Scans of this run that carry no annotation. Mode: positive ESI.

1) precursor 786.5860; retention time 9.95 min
(163.1093, 27); (184.0724, 146); (184.0981, 33); (194.9963, 30); (218.0904, 31)
(303.1938, 27); (439.2253, 42); (511.2248, 29); (543.7282, 27); (544.3086, 36)
(563.3272, 26); (575.5083, 51); (672.4398, 49); (674.4586, 62); (675.4520, 82)
(676.4794, 52); (678.4581, 38); (679.4533, 34); (784.1201, 37); (784.4769, 53)
(784.5654, 97); (786.5834, 1000)

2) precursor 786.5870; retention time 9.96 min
(170.1907, 20); (184.0752, 101); (195.0017, 37); (209.1647, 23); (247.1548, 26)
(281.2512, 21); (306.1542, 22); (325.2109, 21); (336.2647, 20); (348.1889, 22)
(465.2719, 25); (544.3115, 35); (560.3448, 33); (562.3430, 33); (575.4950, 51)
(672.4427, 48); (674.4539, 97); (675.4681, 45); (677.4117, 21); (784.4803, 30)
(784.5672, 156); (786.5849, 1000)

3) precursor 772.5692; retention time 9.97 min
(95.0457, 130); (95.0864, 125); (109.0852, 110); (138.0631, 127); (166.0918, 96)
(184.0770, 139); (185.0791, 109); (195.0005, 454); (207.1335, 300); (211.0948, 102)
(222.1571, 230); (257.1837, 117); (279.1516, 102); (335.2224, 464); (336.2236, 178)
(391.2799, 997); (392.2869, 251); (519.3637, 254); (586.4915, 101); (600.3264, 184)
(727.4285, 109); (772.5711, 1000)

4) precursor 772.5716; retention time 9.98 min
(166.0981, 127); (179.1007, 81); (179.1618, 75); (179.9015, 76); (184.0723, 148)
(194.1276, 91); (195.0011, 248); (207.1364, 72); (257.1365, 71); (307.1575, 92)
(335.2169, 501); (336.2282, 89); (391.2812, 281); (393.2960, 71); (411.3510, 89)
(482.3270, 71); (519.3580, 81); (576.5870, 75); (660.4346, 109); (769.5063, 77)
(771.0212, 85); (772.5693, 1000)

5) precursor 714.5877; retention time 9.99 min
(111.0782, 203); (124.9344, 222); (125.0835, 201); (141.0555, 197); (169.0540, 257)
(176.1451, 166); (195.0027, 220); (195.0634, 406); (197.0824, 333); (223.0564, 172)
(239.0535, 226); (241.0674, 413); (242.0509, 166); (242.0705, 207); (263.2533, 168)
(299.1350, 197); (385.4137, 170); (573.4905, 1000); (574.4952, 170); (594.3244, 251)
(650.5670, 304); (712.5111, 220)

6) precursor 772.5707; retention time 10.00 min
(135.1132, 136); (151.0786, 120); (184.0717, 532); (194.9989, 390); (267.1449, 160)
(271.0553, 108); (271.1355, 114); (295.0648, 108); (313.2764, 112); (321.2101, 111)
(322.2148, 151); (335.2164, 627); (355.0909, 115); (378.2630, 163); (391.2858, 542)
(392.3114, 134); (577.5203, 132); (631.5634, 127); (690.5079, 135); (706.5883, 124)
(711.5494, 110); (772.5748, 1000)

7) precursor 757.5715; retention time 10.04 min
(106.0422, 28); (164.0078, 59); (184.0693, 32); (194.9980, 40); (404.2398, 30)
(431.2473, 78); (432.2346, 92); (515.3074, 31); (515.3784, 98); (516.3830, 49)
(543.3715, 25); (545.3687, 28); (564.5103, 25); (591.5413, 34); (592.5407, 27)
(613.5096, 31); (617.5405, 78); (645.4434, 174); (646.4460, 102); (647.4509, 38)
(755.5612, 48); (757.5696, 1000)

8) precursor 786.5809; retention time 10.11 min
(167.9766, 125); (173.1652, 127); (184.0724, 682); (188.1540, 112); (195.0014, 276)
(225.1245, 116); (261.0743, 125); (279.0874, 132); (285.1986, 118); (353.1245, 110)
(439.2208, 129); (473.2479, 165); (560.3242, 147); (566.3315, 119); (575.5071, 141)
(674.4537, 123); (675.4830, 155); (678.4565, 146); (783.5773, 160); (784.5027, 130)
(784.5648, 378); (786.5829, 1000)

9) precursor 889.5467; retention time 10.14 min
(135.1186, 124); (217.1158, 140); (295.1539, 118); (311.2385, 108); (517.2305, 128)
(533.2538, 269); (536.2867, 131); (563.4976, 149); (578.5153, 106); (592.2554, 219)
(593.2764, 663); (594.2828, 344); (824.5140, 110); (828.5228, 327); (869.5637, 133)
(885.5580, 127); (885.6568, 156); (886.6458, 310); (887.5328, 1000); (887.6721, 282)
(887.7563, 120); (889.5472, 750)

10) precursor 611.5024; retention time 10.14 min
(129.0541, 141); (176.1120, 87); (183.0404, 65); (207.2070, 73); (209.1192, 96)
(219.1716, 106); (266.9942, 109); (281.0537, 126); (285.0064, 73); (310.2938, 65)
(311.1873, 69); (333.2026, 1000); (334.1642, 164); (334.2072, 205); (348.2740, 86)
(355.0794, 147); (356.0659, 66); (415.1224, 73); (565.4019, 65); (565.4848, 73)
(609.4700, 71); (611.4947, 120)

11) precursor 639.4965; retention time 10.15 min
(115.0843, 166); (116.0694, 104); (146.9128, 64); (151.1436, 92); (176.9914, 101)
(201.0284, 99); (201.1633, 93); (203.0181, 92); (219.0381, 81); (238.2214, 96)
(299.2344, 86); (337.2796, 82); (351.3108, 224); (353.2776, 123); (354.0569, 86)
(365.2359, 90); (384.3318, 115); (385.3030, 66); (401.3455, 122); (505.3456, 98)
(637.3389, 69); (639.4982, 1000)

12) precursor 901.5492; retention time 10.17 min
(137.1338, 69); (241.1976, 61); (529.2316, 93); (531.2379, 56); (547.2382, 201)
(589.2394, 86); (590.2394, 100); (591.2633, 318); (592.2792, 148); (593.2702, 70)
(607.2549, 419); (608.2532, 142); (609.2315, 93); (609.2812, 74); (609.3758, 54)
(610.2796, 80); (625.2634, 133); (731.3757, 54); (841.5371, 123); (842.5900, 54)
(885.5390, 67); (901.5477, 1000)

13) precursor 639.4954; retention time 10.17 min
(115.0882, 318); (157.0717, 166); (238.2257, 162); (263.0275, 83); (288.2743, 150)
(309.2971, 209); (333.2851, 108); (339.2751, 160); (359.2485, 89); (360.2580, 176)
(361.2759, 191); (369.3164, 320); (385.2399, 142); (411.1172, 103); (411.3141, 150)
(419.0006, 140); (505.2886, 174); (521.4814, 114); (599.9694, 174); (637.3810, 101)
(637.4532, 174); (639.4904, 1000)

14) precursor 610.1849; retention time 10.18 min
(123.1164, 135); (147.0630, 219); (221.0852, 146); (222.0811, 139); (239.0937, 506)
(266.9996, 424); (268.0148, 136); (268.9790, 196); (281.0487, 160); (285.0124, 357)
(286.0119, 167); (299.0609, 192); (300.0587, 244); (313.2795, 139); (355.0711, 1000)
(356.0672, 144); (357.0690, 186); (400.9831, 120); (401.0110, 147); (415.0319, 228)
(418.9933, 204); (607.2730, 142)

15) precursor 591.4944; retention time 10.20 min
(149.1348, 104); (210.0196, 63); (226.0176, 60); (281.0424, 106); (309.3207, 109)
(321.2800, 128); (335.2482, 304); (335.2948, 103); (336.2630, 106); (337.1078, 123)
(337.2534, 104); (471.9853, 82); (551.4066, 112); (554.4147, 69); (574.4835, 76)
(588.4886, 114); (588.5411, 120); (589.3845, 123); (589.4477, 98); (589.4910, 57)
(589.5823, 73); (591.4945, 1000)

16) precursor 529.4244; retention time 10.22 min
(115.9641, 62); (135.0170, 63); (312.1763, 54); (362.1823, 56); (405.9587, 35)
(409.3597, 36); (429.9382, 64); (445.9591, 35); (469.3866, 41); (489.1121, 40)
(497.3251, 106); (497.3951, 729); (497.4962, 115); (498.3319, 49); (498.3956, 183)
(498.7166, 44); (499.3958, 43); (529.4230, 1000)

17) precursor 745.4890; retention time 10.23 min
(121.0911, 92); (123.1100, 87); (147.1114, 63); (161.0939, 75); (162.1316, 60)
(181.0483, 62); (184.0717, 262); (195.0004, 1000); (332.1874, 65); (343.0153, 69)
(351.1867, 59); (449.1988, 292); (478.2450, 68); (491.3253, 61); (551.5038, 304)
(552.5054, 149); (574.3832, 128); (601.5044, 110); (603.5270, 99); (657.4294, 69)
(681.2801, 61); (743.5488, 123)

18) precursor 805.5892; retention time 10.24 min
(146.9807, 273); (147.9785, 120); (152.1068, 102); (163.1484, 107); (164.9249, 102)
(269.2279, 99); (293.1024, 106); (293.1764, 104); (372.2942, 102); (521.3264, 137)
(522.3162, 230); (525.3356, 255); (570.4182, 111); (605.4538, 172); (619.4726, 151)
(620.4818, 203); (692.4774, 163); (743.4542, 119); (744.4758, 97); (802.5292, 142)
(803.5539, 267); (805.5777, 1000)

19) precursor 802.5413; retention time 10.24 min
(146.9771, 400); (185.0353, 190); (198.9654, 220); (294.2044, 194); (301.1290, 171)
(338.2470, 194); (397.2597, 178); (437.1897, 185); (440.1859, 206); (440.2236, 178)
(465.2473, 201); (485.2058, 167); (521.3121, 336); (525.3596, 188); (619.4747, 1000)
(620.4608, 343); (693.4464, 176); (732.5836, 224); (743.4630, 326); (744.4662, 218)
(799.5479, 169); (799.6017, 174)

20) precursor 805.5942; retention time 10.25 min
(146.9900, 205); (173.1346, 101); (184.0734, 112); (311.2423, 119); (312.2702, 104)
(337.2744, 104); (354.2729, 106); (508.2885, 115); (521.3040, 285); (523.3661, 101)
(597.4951, 124); (598.4844, 173); (599.5115, 102); (604.4519, 113); (619.4717, 276)
(692.4658, 178); (693.4772, 109); (767.4550, 139); (802.5353, 138); (803.2253, 103)
(803.5546, 366); (805.6021, 1000)

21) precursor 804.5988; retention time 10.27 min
(146.9780, 126); (173.1008, 51); (192.0000, 62); (311.2544, 68); (352.1534, 66)
(465.2287, 53); (521.2878, 71); (597.4791, 76); (604.4630, 55); (619.4668, 169)
(620.4771, 68); (663.4305, 58); (674.4634, 72); (689.4512, 49); (692.4608, 121)
(693.4551, 64); (743.4575, 133); (744.4608, 58); (767.4600, 60); (802.5333, 193)
(802.6520, 53); (804.5887, 1000)

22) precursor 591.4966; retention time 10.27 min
(143.9906, 97); (177.1515, 100); (185.0783, 45); (231.1001, 117); (310.3882, 57)
(311.0991, 93); (335.2527, 83); (335.2793, 129); (449.2772, 112); (457.3596, 83)
(500.9242, 57); (533.2277, 105); (534.2689, 110); (535.3154, 84); (546.3597, 91)
(548.4764, 112); (588.4255, 174); (589.4003, 93); (589.4589, 59); (589.5465, 140)
(591.4909, 1000)

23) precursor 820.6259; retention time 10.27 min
(115.0827, 53); (117.9670, 68); (162.0978, 52); (184.0741, 149); (191.1026, 43)
(220.0187, 37); (220.0415, 46); (242.0779, 57); (248.0639, 52); (256.0309, 59)
(275.0517, 52); (433.2300, 36); (491.3134, 44); (573.3941, 63); (644.5419, 39)
(702.4555, 37); (749.4890, 38); (789.6110, 55); (817.5989, 38); (818.5265, 53)
(818.5787, 37); (820.6240, 1000)

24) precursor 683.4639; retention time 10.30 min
(128.0702, 149); (133.0981, 222); (163.1465, 169); (233.2282, 204); (235.2455, 165)
(239.2378, 231); (276.2307, 155); (385.3177, 186); (419.2101, 178); (492.9589, 165)
(495.2790, 171); (495.3730, 171); (531.9536, 147); (563.4971, 1000); (585.4871, 457)
(586.4897, 214); (587.4922, 155); (607.4081, 147); (627.5027, 159); (664.5789, 339)
(681.5891, 269); (681.6339, 206)

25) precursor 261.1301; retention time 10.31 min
(115.9623, 119); (153.0963, 101); (183.0882, 61); (194.0140, 77); (218.1263, 132)
(228.8930, 46); (238.8754, 151); (243.8828, 90); (245.0980, 65); (256.9140, 117)
(261.1280, 1000)

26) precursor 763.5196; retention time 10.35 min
(97.0756, 115); (100.0832, 76); (101.0441, 78); (101.0688, 1000); (102.0838, 52)
(102.1257, 69); (120.9647, 100); (175.1501, 64); (184.0720, 68); (429.2261, 65)
(495.2632, 74); (496.2628, 70); (608.2637, 51); (621.5028, 51); (622.5288, 50)
(626.5482, 53); (663.4860, 47); (664.3113, 80); (665.3073, 71); (740.8398, 79)
(761.6140, 46); (761.6824, 65)

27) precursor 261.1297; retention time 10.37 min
(147.0814, 133); (151.0197, 93); (173.1049, 122); (174.0983, 157); (184.1018, 158)
(193.1002, 78); (202.1339, 144); (217.1465, 157); (261.1272, 1000)

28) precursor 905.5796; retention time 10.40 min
(131.1106, 61); (242.1346, 65); (248.1017, 59); (454.3509, 58); (536.2299, 52)
(547.2579, 51); (554.2607, 50); (591.2288, 51); (591.2584, 67); (592.2813, 51)
(607.2465, 66); (625.2756, 57); (685.4342, 63); (756.5854, 52); (794.4894, 69)
(845.5685, 46); (886.5420, 63); (901.4575, 51); (902.7095, 52); (903.5571, 130)
(903.6096, 132); (905.5754, 1000)

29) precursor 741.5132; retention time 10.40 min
(107.0754, 111); (184.0812, 98); (189.1567, 117); (221.1927, 74); (412.3668, 71)
(438.3512, 94); (445.3426, 74); (499.2130, 67); (503.3242, 99); (551.5028, 81)
(599.4627, 82); (599.5073, 148); (600.4934, 87); (603.5742, 75); (604.5052, 68)
(685.4512, 111); (695.5838, 69); (738.5385, 77); (739.4188, 83); (739.5048, 73)
(739.7083, 81); (741.5072, 1000)

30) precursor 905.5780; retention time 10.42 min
(173.0732, 102); (273.1029, 107); (289.9794, 95); (340.1121, 130); (531.2411, 97)
(591.2617, 365); (592.2641, 196); (593.2681, 187); (594.2682, 204); (609.2692, 175)
(626.2573, 97); (675.3146, 130); (835.6044, 117); (885.5500, 118); (886.5557, 109)
(887.5557, 134); (888.5720, 124); (902.1249, 92); (902.5898, 111); (903.5370, 208)
(903.6146, 336); (905.5885, 1000)

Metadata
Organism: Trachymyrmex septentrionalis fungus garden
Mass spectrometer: maXis
Latitude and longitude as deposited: 34.92 N, 79.35 W
Material: fungus garden
Method: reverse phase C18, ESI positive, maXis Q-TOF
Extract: dichloromethane-methanol 2:1
Data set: IIN - Fungus-growing T. septentrionalis Gardens Extracts LC-MS/MS
Keywords: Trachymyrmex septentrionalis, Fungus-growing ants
